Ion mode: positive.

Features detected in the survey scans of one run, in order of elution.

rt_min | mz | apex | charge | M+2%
3.85 | 728.198 | 4.2e1 | - | -
3.86 | 338.544 | 3.4e1 | - | -
3.86 | 1214.197 | 6.9e1 | - | -
3.86 | 635.066 | 6.0e1 | - | -
3.86 | 603.127 | 5.8e1 | - | -
3.86 | 607.597 | 5.3e1 | - | -
3.86 | 1216.208 | 5.3e1 | - | -
3.86 | 584.397 | 3.4e1 | - | -
3.86 | 636.056 | 1.9e1 | - | -
3.87 | 608.602 | 5.7e1 | - | -
3.87 | 600.110 | 4.6e1 | 1 | -
3.87 | 1164.278 | 3.5e1 | - | -
3.87 | 339.551 | 1.8e1 | - | -
3.87 | 629.127 | 1.8e1 | - | -
3.88 | 1200.217 | 2.6e1 | - | -
3.88 | 599.595 | 2.3e1 | - | -
3.89 | 102.089 | 1.5e1 | - | -
3.90 | 587.130 | 4.5e1 | - | -
3.90 | 1711.413 | 2.2e1 | - | -
3.90 | 141.954 | 1.9e1 | - | -
3.90 | 708.061 | 1.3e1 | - | -
3.91 | 625.164 | 2.9e1 | - | -
3.93 | 612.398 | 4.2e1 | - | -
3.93 | 1243.270 | 2.8e1 | - | -
3.93 | 1886.384 | 2.8e1 | - | -
3.93 | 1887.344 | 2.0e1 | 1 | -
3.93 | 669.078 | 1.8e1 | - | -
3.94 | 633.134 | 6.5e1 | - | -
3.94 | 627.144 | 6.0e1 | 1 | -
3.94 | 447.086 | 5.9e1 | - | -
3.94 | 1884.366 | 2.8e1 | - | -
3.94 | 662.064 | 2.2e1 | - | -
3.95 | 649.110 | 3.9e1 | - | -
3.95 | 614.595 | 2.8e1 | - | -
3.95 | 1273.197 | 2.0e1 | - | -
3.96 | 130.967 | 2.8e1 | - | -
3.97 | 787.202 | 6.2e1 | 1 | -
3.98 | 640.264 | 6.1e1 | - | -
3.99 | 111.020 | 2.0e1 | - | -
4.01 | 130.968 | 3.2e1 | - | -
4.01 | 158.000 | 2.8e1 | - | -
4.02 | 442.123 | 6.3e1 | - | -
4.02 | 186.957 | 2.4e1 | - | -
4.03 | 227.163 | 3.8e1 | - | -
4.04 | 128.953 | 3.8e1 | - | -
4.04 | 388.044 | 3.4e1 | - | -
4.04 | 416.222 | 2.9e1 | - | -
4.05 | 130.964 | 4.2e1 | - | -
4.05 | 141.962 | 3.3e1 | - | -
4.06 | 452.223 | 3.8e1 | - | -
4.07 | 587.135 | 5.6e1 | - | -
4.07 | 618.066 | 5.3e1 | - | -
4.09 | 422.062 | 1.9e1 | - | -
4.10 | 293.067 | 6.3e1 | - | -
4.10 | 732.050 | 5.1e1 | - | -
4.11 | 304.164 | 4.3e1 | - | -
4.11 | 613.140 | 2.7e1 | - | -
4.11 | 596.151 | 1.6e1 | - | -
4.13 | 840.078 | 5.1e1 | - | -
4.13 | 581.146 | 3.4e1 | - | -
4.13 | 471.086 | 2.4e1 | - | -
4.13 | 919.195 | 1.7e1 | - | -
4.14 | 159.103 | 4.0e1 | - | -
4.14 | 691.646 | 3.4e1 | - | -
4.16 | 141.058 | 2.0e1 | - | -
4.17 | 592.106 | 6.5e1 | - | -
4.17 | 587.130 | 5.9e1 | - | -
4.17 | 1184.226 | 5.8e1 | - | -
4.17 | 620.063 | 2.4e1 | - | -
4.18 | 664.063 | 5.5e1 | 1 | -
4.18 | 619.068 | 5.0e1 | - | -
4.18 | 603.112 | 4.4e1 | - | -
4.18 | 310.037 | 2.5e1 | - | -
4.18 | 569.729 | 1.8e1 | - | -
4.18 | 584.128 | 1.5e1 | - | -
4.18 | 569.846 | 1.4e1 | - | -
4.20 | 181.049 | 6.9e1 | - | -
4.21 | 128.955 | 2.8e1 | - | -
4.21 | 112.015 | 1.4e1 | - | -
4.22 | 141.958 | 3.1e1 | - | -
4.22 | 158.004 | 2.8e1 | - | -
4.23 | 177.053 | 2.3e1 | - | -
4.24 | 330.241 | 3.6e1 | - | -
4.25 | 758.209 | 1.9e1 | - | -
4.25 | 113.965 | 4.7e1 | - | -
4.25 | 130.968 | 3.4e1 | - | -
4.26 | 237.190 | 6.8e1 | - | -
4.26 | 235.550 | 5.3e1 | - | -
4.26 | 158.001 | 2.0e1 | - | -
4.29 | 529.036 | 3.7e1 | - | -
4.29 | 533.161 | 3.2e1 | - | -
4.29 | 341.135 | 3.1e1 | - | -
4.29 | 738.069 | 2.6e1 | - | -
4.29 | 757.222 | 2.3e1 | - | -
4.30 | 449.112 | 6.4e1 | - | -
4.30 | 1189.321 | 4.7e1 | - | -
4.30 | 1214.280 | 2.5e1 | - | -
4.30 | 653.073 | 1.8e1 | - | -
4.30 | 945.644 | 1.9e1 | - | -
4.31 | 633.116 | 4.1e1 | - | -
